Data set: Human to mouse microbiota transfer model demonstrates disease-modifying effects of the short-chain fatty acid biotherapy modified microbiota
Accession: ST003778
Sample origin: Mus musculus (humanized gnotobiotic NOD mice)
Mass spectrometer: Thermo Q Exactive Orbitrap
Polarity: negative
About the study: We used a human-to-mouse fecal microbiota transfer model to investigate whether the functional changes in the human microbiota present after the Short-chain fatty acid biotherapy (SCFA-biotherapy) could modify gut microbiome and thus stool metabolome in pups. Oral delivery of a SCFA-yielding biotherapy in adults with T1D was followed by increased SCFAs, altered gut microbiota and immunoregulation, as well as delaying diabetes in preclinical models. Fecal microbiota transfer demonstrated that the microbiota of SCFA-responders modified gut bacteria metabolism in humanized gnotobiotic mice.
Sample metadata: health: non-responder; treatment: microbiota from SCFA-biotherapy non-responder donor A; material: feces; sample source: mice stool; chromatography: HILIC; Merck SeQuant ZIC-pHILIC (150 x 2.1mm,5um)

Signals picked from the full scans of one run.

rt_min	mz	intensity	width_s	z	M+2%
11.99	339.0635	2.9e5	14	-	-
11.99	305.0211	2.9e5	12	-	-
11.99	739.4942	2.7e5	22	-	-
11.99	149.0575	2.7e5	5	-	-
12.01	286.1885	1.3e6	31	1	-
12.01	209.0664	1.2e6	20	-	-
12.01	204.0294	1.0e6	36	-	-
12.01	279.0891	5.0e5	15	-	-
12.01	159.0297	4.2e5	40	-	-
12.01	386.2401	4.2e5	43	-	-
12.01	213.0769	3.7e5	34	-	-
12.01	297.1453	3.0e5	16	-	-
12.01	290.1416	2.9e5	5	-	-
12.01	199.0612	2.4e5	29	-	-
12.01	341.0540	2.3e5	15	-	-
12.02	293.0882	9.3e5	123	-	-
12.02	271.0935	6.4e5	32	-	-
12.02	255.0504	3.4e5	28	-	-
12.02	345.1295	2.6e5	40	-	-
12.04	237.0613	7.3e5	24	-	-
12.04	298.1052	3.1e5	31	-	-
12.05	354.1039	6.2e5	18	-	-
12.05	176.0352	5.4e5	16	-	-
12.05	178.0509	5.0e5	15	-	-
12.05	238.0580	4.8e5	18	-	-
12.05	415.1834	3.4e5	18	-	-
12.05	142.0620	3.0e5	9	-	-
12.05	162.0772	2.5e5	7	-	-
12.05	228.9574	2.3e5	29	-	-
12.07	283.0391	1.9e6	15	-	-
12.07	179.0722	3.9e5	17	-	-
12.07	108.0453	3.6e5	35	-	-
12.07	259.1855	2.7e5	26	-	-
12.07	122.0246	2.3e5	27	-	-
12.08	113.0355	4.3e5	28	-	-
12.08	393.1030	3.8e5	31	-	-
12.08	150.0555	3.2e5	20	-	-
12.08	422.1323	2.7e5	14	-	-
12.08	434.1299	2.6e5	25	-	-
12.08	237.0877	2.5e5	27	-	-
